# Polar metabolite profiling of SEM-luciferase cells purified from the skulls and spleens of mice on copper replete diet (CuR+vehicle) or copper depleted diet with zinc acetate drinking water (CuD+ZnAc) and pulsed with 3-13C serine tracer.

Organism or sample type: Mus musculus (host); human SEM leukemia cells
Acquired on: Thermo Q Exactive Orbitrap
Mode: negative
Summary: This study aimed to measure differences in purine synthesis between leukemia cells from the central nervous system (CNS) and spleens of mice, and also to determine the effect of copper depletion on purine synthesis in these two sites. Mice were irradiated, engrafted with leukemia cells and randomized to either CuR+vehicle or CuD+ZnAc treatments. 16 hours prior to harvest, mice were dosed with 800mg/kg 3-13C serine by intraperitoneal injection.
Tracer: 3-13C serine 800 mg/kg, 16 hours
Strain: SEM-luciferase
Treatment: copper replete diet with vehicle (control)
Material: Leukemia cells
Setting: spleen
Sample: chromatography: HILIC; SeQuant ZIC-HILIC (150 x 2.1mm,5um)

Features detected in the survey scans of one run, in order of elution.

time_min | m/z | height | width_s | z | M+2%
9.61 | 464.098 | 1.5e6 | 13 | - | -
9.61 | 217.990 | 1.4e6 | 16 | - | -
9.61 | 314.029 | 1.3e6 | 14 | - | -
9.61 | 316.045 | 1.0e6 | 16 | - | -
9.61 | 896.122 | 9.8e5 | 10 | - | -
9.61 | 193.036 | 8.7e5 | 45 | - | -
9.61 | 320.358 | 7.9e5 | 19 | - | -
9.61 | 282.029 | 7.5e5 | 10 | - | -
9.61 | 977.129 | 4.9e5 | 8 | - | -
9.61 | 739.105 | 4.1e5 | 6 | - | -
9.61 | 109.041 | 3.6e5 | 45 | - | -
9.61 | 177.986 | 3.5e5 | 11 | - | -
9.61 | 880.127 | 3.3e5 | 6 | - | -
9.61 | 131.047 | 2.5e5 | 9 | - | -
9.63 | 770.104 | 3.8e6 | 10 | 1 | 15
9.63 | 911.122 | 3.4e6 | 8 | 1 | 17
9.63 | 444.033 | 2.8e6 | 13 | 1 | -
9.63 | 695.092 | 2.3e6 | 13 | 1 | -
9.63 | 986.133 | 1.8e6 | 8 | - | -
9.63 | 629.082 | 1.4e6 | 11 | - | -
9.63 | 100.041 | 1.3e6 | 33 | - | -
9.63 | 254.698 | 9.1e5 | 16 | - | -
9.63 | 384.132 | 8.1e5 | 13 | - | -
9.63 | 239.035 | 5.2e5 | 13 | - | -
9.63 | 318.988 | 4.4e5 | 11 | - | -
9.63 | 78.235 | 3.2e5 | 5 | - | -
9.63 | 199.171 | 3.1e5 | 9 | - | -
9.63 | 78.234 | 2.4e5 | 6 | - | -
9.65 | 377.035 | 3.9e6 | 16 | 2 | -
9.65 | 275.126 | 2.4e6 | 13 | - | -
9.65 | 141.009 | 1.5e6 | 15 | - | -
9.65 | 523.073 | 1.4e6 | 17 | - | -
9.65 | 175.989 | 7.5e5 | 10 | - | -
9.65 | 154.981 | 7.0e5 | 16 | - | -
9.65 | 651.063 | 5.1e5 | 9 | - | -
9.65 | 139.004 | 4.6e5 | 17 | - | -
9.65 | 416.145 | 4.4e5 | 10 | - | -
9.65 | 171.030 | 3.1e5 | 55 | - | -
9.65 | 145.012 | 3.0e5 | 8 | - | -
9.65 | 184.025 | 3.0e5 | 5 | - | -
9.67 | 454.573 | 1.1e6 | 13 | - | -
9.67 | 161.994 | 1.0e6 | 16 | - | -
9.67 | 140.004 | 1.0e6 | 11 | - | -
9.67 | 510.043 | 7.8e5 | 11 | - | -
9.67 | 140.057 | 7.5e5 | 8 | - | -
9.67 | 585.053 | 7.3e5 | 10 | - | -
9.67 | 347.063 | 7.0e5 | 8 | - | -
9.67 | 149.028 | 5.0e5 | 11 | - | -
9.67 | 726.075 | 4.3e5 | 9 | - | -
9.67 | 127.052 | 3.3e5 | 15 | - | -
9.67 | 337.332 | 2.6e5 | 9 | - | -
9.69 | 80.965 | 1.3e6 | 7 | - | -
9.69 | 231.028 | 9.5e5 | 13 | - | -
9.69 | 175.018 | 8.2e5 | 17 | - | -
9.69 | 630.076 | 7.6e5 | 9 | - | -
9.69 | 139.969 | 7.4e5 | 14 | - | -
9.69 | 261.062 | 5.0e5 | 18 | - | -
9.69 | 219.051 | 4.3e5 | 9 | - | -
9.69 | 137.036 | 4.1e5 | 13 | - | -
9.69 | 200.021 | 3.9e5 | 21 | - | -
9.69 | 278.061 | 3.6e5 | 8 | - | -
9.69 | 140.023 | 3.1e5 | 15 | - | -
9.69 | 112.004 | 2.8e5 | 9 | - | -
9.69 | 164.072 | 2.7e5 | 9 | - | -
9.71 | 133.015 | 3.9e6 | 16 | - | -
9.71 | 755.078 | 1.6e6 | 16 | 1 | -
9.71 | 555.065 | 1.5e6 | 11 | 1 | -
9.71 | 118.999 | 5.7e5 | 17 | - | -
9.71 | 223.025 | 3.4e5 | 15 | - | -
9.71 | 370.017 | 3.1e5 | 7 | - | -
9.71 | 333.020 | 3.0e5 | 20 | - | -
9.71 | 366.971 | 2.9e5 | 16 | - | -
9.71 | 194.046 | 2.7e5 | 8 | - | -
9.71 | 211.025 | 2.6e5 | 13 | - | -
9.73 | 379.009 | 4.3e6 | 8 | 1 | -
9.73 | 661.049 | 3.9e6 | 6 | 1 | -
9.73 | 802.071 | 3.0e6 | 6 | 1 | -
9.73 | 520.028 | 2.2e6 | 7 | - | -
9.73 | 400.991 | 1.4e6 | 9 | - | -
9.73 | 943.091 | 1.2e6 | 6 | - | -
9.73 | 399.045 | 1.0e6 | 15 | - | -
9.73 | 868.080 | 1.0e6 | 7 | 1 | -
9.73 | 727.059 | 1.0e6 | 6 | - | -
9.73 | 146.018 | 8.4e5 | 19 | - | -
9.73 | 369.023 | 5.4e5 | 16 | - | -
9.73 | 562.076 | 4.2e5 | 6 | - | -
9.73 | 396.973 | 3.9e5 | 25 | - | -
9.73 | 542.009 | 3.8e5 | 6 | - | -
9.73 | 365.054 | 2.8e5 | 7 | - | -
9.73 | 441.070 | 2.8e5 | 13 | - | -
9.75 | 900.048 | 1.4e6 | 6 | - | -
9.75 | 415.038 | 9.1e5 | 10 | - | -
9.75 | 825.037 | 8.4e5 | 7 | - | -
9.75 | 586.038 | 7.7e5 | 5 | - | -
9.75 | 201.052 | 6.4e5 | 10 | - | -
9.75 | 374.042 | 4.5e5 | 10 | - | -
9.75 | 228.997 | 4.0e5 | 16 | - | -
9.75 | 166.051 | 3.6e5 | 17 | - | -
9.75 | 224.057 | 2.8e5 | 17 | - | -
9.75 | 210.983 | 2.8e5 | 13 | - | -
